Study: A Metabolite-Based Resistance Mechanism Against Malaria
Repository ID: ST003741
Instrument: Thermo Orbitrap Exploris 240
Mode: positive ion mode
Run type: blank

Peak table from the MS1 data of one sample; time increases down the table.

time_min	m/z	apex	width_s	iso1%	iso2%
4.88	274.0311	4.1e4	18	-	-
4.88	342.3107	3.4e4	59	-	-
4.88	198.1596	3.3e4	58	-	-
4.88	275.0289	2.7e4	18	-	-
4.88	501.3619	2.2e4	9	-	-
4.88	253.1277	1.5e4	134	-	-
4.88	232.0437	1.5e4	16	-	-
4.88	385.2982	1.4e4	80	-	-
4.88	387.2959	1.3e4	26	-	-
4.88	302.9559	1.2e4	10	-	-
4.90	212.1059	2.6e4	31	-	-
4.90	276.0264	1.9e4	17	-	-
4.90	264.0022	1.5e4	22	-	-
4.90	216.0698	1.4e4	19	-	-
4.90	101.1071	1.3e4	20	-	-
4.90	297.0107	1.3e4	11	-	-
4.90	265.0000	1.2e4	20	-	-
4.90	437.0801	1.2e4	7	-	-
4.90	358.3057	1.2e4	8	-	-
4.90	196.1440	1.2e4	29	-	-
4.90	314.2683	1.2e4	10	-	-
4.90	421.3346	1.1e4	12	-	-
4.90	376.2322	1.0e4	22	-	-
4.90	197.1281	1.0e4	43	-	-
4.91	156.1128	2.8e4	103	-	-
4.91	188.9572	1.5e4	33	-	-
4.91	185.1280	1.4e4	196	-	-
4.91	183.0998	1.2e4	19	-	-
4.91	211.1688	1.1e4	33	-	-
4.91	382.2428	1.1e4	18	-	-
4.93	709.4957	1.4e4	84	-	-
4.93	320.2062	1.3e4	10	-	-
4.93	274.1643	1.2e4	18	-	-
4.93	248.1428	1.0e4	24	-	-
4.93	340.2951	9.6e3	12	-	-
4.94	351.2119	1.2e4	21	-	-
4.94	163.1325	1.2e4	22	-	-
4.94	342.2474	1.2e4	19	-	-
4.94	195.1375	1.1e4	10	-	-
4.94	314.2167	1.1e4	48	-	-
4.94	453.3242	1.0e4	28	-	-
4.96	139.1147	1.6e4	19	-	-
4.96	546.3731	1.4e4	40	-	-
4.96	366.1371	1.2e4	8	-	-
4.96	127.0724	1.1e4	41	-	-
4.96	230.2473	1.1e4	29	-	-
4.96	356.2636	1.1e4	28	-	-
4.96	249.2055	1.1e4	70	-	-
4.97	234.2211	1.3e4	66	-	-
4.99	183.1002	1.3e4	16	-	-
5.00	181.1695	1.2e4	19	-	-
5.00	376.3242	1.1e4	7	-	-
5.00	286.9576	1.1e4	7	-	-
5.00	102.0547	1.0e4	12	-	-
5.02	375.3040	3.8e4	105	-	-
5.02	384.7712	2.1e4	19	-	-
5.02	615.4858	1.2e4	84	-	-
5.02	686.1990	9.6e3	16	-	-
5.03	227.1274	2.0e4	245	-	-
5.03	241.0437	2.0e4	20	-	-
5.03	440.3572	1.1e4	16	-	-
5.03	187.1073	1.1e4	10	-	-
5.03	245.1135	1.0e4	13	-	-
5.03	215.1749	9.7e3	14	-	-
5.05	331.1176	3.9e4	126	-	-
5.05	201.1593	1.4e4	86	-	-
5.05	328.1958	1.3e4	85	-	-
5.05	255.1588	1.1e4	7	-	-
5.05	143.1175	9.6e3	6	-	-
5.05	365.3446	9.6e3	13	-	-
5.07	273.0393	2.1e4	17	-	-
5.07	340.2321	1.2e4	24	-	-
5.07	188.9572	1.1e4	9	-	-
5.07	101.1070	1.1e4	5	-	-
5.07	364.3050	9.5e3	16	-	-
5.08	204.1226	4.7e4	26	-	-
5.08	468.3749	1.6e4	19	-	-
5.08	272.0414	1.5e4	17	-	-
5.08	214.1433	1.2e4	48	-	-
5.08	316.2112	1.0e4	8	-	-
5.10	91.1066	2.0e4	17	-	-
5.10	284.2942	1.2e4	21	-	-
5.10	279.9973	1.1e4	8	-	-
5.10	296.2061	1.1e4	20	-	-
5.10	364.2324	1.1e4	7	-	-
5.10	482.3676	9.9e3	10	-	-
5.10	359.2169	9.8e3	14	-	-
5.10	301.1752	9.6e3	11	-	-
5.11	282.0701	3.0e4	15	-	-
5.11	210.1118	1.8e4	5	-	-
5.11	223.2164	1.2e4	18	-	-
5.11	255.1949	1.1e4	14	-	-
5.11	207.1586	1.1e4	16	-	-
5.11	702.5345	9.5e3	47	-	-
5.13	121.0871	1.1e4	13	-	-
5.16	332.3182	2.1e4	41	-	-
5.16	410.3468	1.1e4	8	-	-
5.17	158.1172	1.5e4	150	-	-
5.17	356.3263	1.2e4	60	-	-
5.17	445.2881	1.2e4	22	-	-
5.17	286.2483	1.1e4	19	-	-
5.17	688.5187	1.1e4	20	-	-
5.17	291.0834	1.0e4	15	-	-
5.17	178.0351	9.9e3	25	-	-
5.19	332.3436	2.0e4	86	-	-
5.19	284.9605	1.1e4	38	-	-
5.19	496.3833	1.0e4	21	-	-
5.19	279.1796	9.7e3	7	-	-
5.19	89.1071	9.7e3	12	-	-
5.20	142.1223	1.2e4	30	-	-
5.20	328.2321	1.2e4	35	-	-
5.20	101.1151	1.0e4	23	-	-
5.22	423.2741	1.1e4	9	-	-
5.22	446.2585	9.8e3	44	-	-
5.23	311.2088	1.1e4	38	-	-
5.25	393.3382	4.9e4	16	-	-
5.25	141.1132	1.1e4	36	-	-
5.25	482.3678	1.0e4	6	-	-
5.26	332.3179	2.0e4	31	-	-
5.26	163.1325	9.5e3	65	-	-
5.28	96.9215	1.2e4	59	-	-
5.30	210.1120	2.3e4	14	-	-
5.30	484.3833	1.1e4	34	-	-
5.31	332.3191	2.1e4	34	-	-
5.31	215.9828	1.4e4	26	-	-
5.31	500.3784	1.2e4	91	-	-
5.31	209.2008	1.2e4	86	-	-
5.31	190.9569	1.1e4	17	-	-
5.31	299.1820	1.1e4	17	-	-
5.31	102.0547	1.0e4	19	-	-
5.31	291.2525	9.7e3	9	-	-
5.34	139.9143	1.7e4	38	-	-
5.34	502.8486	1.2e4	16	-	-
5.34	249.2055	1.2e4	13	-	-
5.34	109.1009	1.0e4	28	-	-
5.36	401.2617	9.9e3	18	-	-
5.39	194.9746	1.1e4	8	-	-
5.40	73.0759	3.9e4	369	-	-
5.40	440.3572	1.2e4	87	-	-
5.43	183.1124	1.1e4	87	-	-
5.43	832.2382	1.0e4	6	-	-
5.47	144.1016	4.5e4	23	-	-
5.47	112.8954	2.2e4	39	-	-
5.48	389.3196	1.7e4	28	-	-
5.48	686.1997	1.1e4	6	-	-
5.48	268.1750	9.7e3	6	-	-
5.50	243.2790	2.7e4	32	-	-
5.50	245.1854	1.4e4	21	-	-
5.51	345.1331	1.8e4	43	-	-
5.51	194.8544	1.1e4	38	-	-
5.51	284.3306	1.1e4	67	-	-
5.53	272.2327	3.9e4	142	-	-
5.53	722.5081	2.0e4	65	-	-
5.53	371.2545	1.3e4	22	-	-
5.53	224.1277	1.0e4	6	-	-
5.53	255.1950	1.0e4	11	-	-
5.54	138.1217	2.3e4	20	-	-
5.54	187.2246	1.5e4	50	-	-
5.54	141.1230	1.4e4	16	-	-
5.54	315.1562	1.3e4	57	-	-
5.54	278.9995	1.2e4	11	-	-
5.54	157.1696	1.1e4	19	-	-
5.54	286.2484	1.1e4	26	-	-
5.56	291.0834	1.3e4	26	-	-
5.56	357.2388	1.1e4	56	-	-
5.56	426.2688	1.0e4	15	-	-
5.56	320.2061	9.5e3	5	-	-
5.57	721.5051	3.9e4	65	-	-
5.57	210.1121	2.7e4	14	-	-
5.57	91.1066	1.8e4	14	-	-
5.57	273.0394	1.5e4	21	-	-
5.57	358.3059	9.7e3	9	-	-
5.57	269.2583	9.7e3	50	-	-
5.57	498.3991	9.5e3	24	-	-
5.59	241.0438	2.4e4	17	-	-
5.59	279.9973	1.8e4	11	-	-
5.59	74.0865	1.4e4	15	-	-
5.59	284.0657	1.2e4	8	-	-
5.59	403.2906	1.1e4	17	-	-
5.59	243.0393	1.1e4	9	-	-
5.60	282.0702	3.4e4	15	-	-
5.60	139.1155	2.7e4	10	-	-
5.60	368.2190	2.5e4	29	-	-
5.62	272.0414	1.2e4	22	-	-
5.62	161.1281	1.1e4	11	-	-
5.62	365.3447	1.0e4	22	-	-
5.62	171.1124	9.7e3	19	-	-
5.65	296.1698	1.3e4	74	-	-
5.65	81.0445	1.1e4	60	-	-
5.66	181.1696	1.3e4	58	-	-
5.68	296.2062	1.1e4	15	-	-
5.70	265.1641	1.0e4	27	-	-
5.73	289.1407	1.0e4	7	-	-
5.73	229.2715	9.9e3	9	-	-
5.76	90.9764	9.7e3	15	-	-
5.79	233.0781	5.8e4	131	-	-
5.80	332.3178	1.8e4	20	-	-
5.80	60.0636	1.5e4	105	-	-
5.80	271.8526	1.1e4	20	-	-
5.80	270.8547	1.0e4	55	-	-
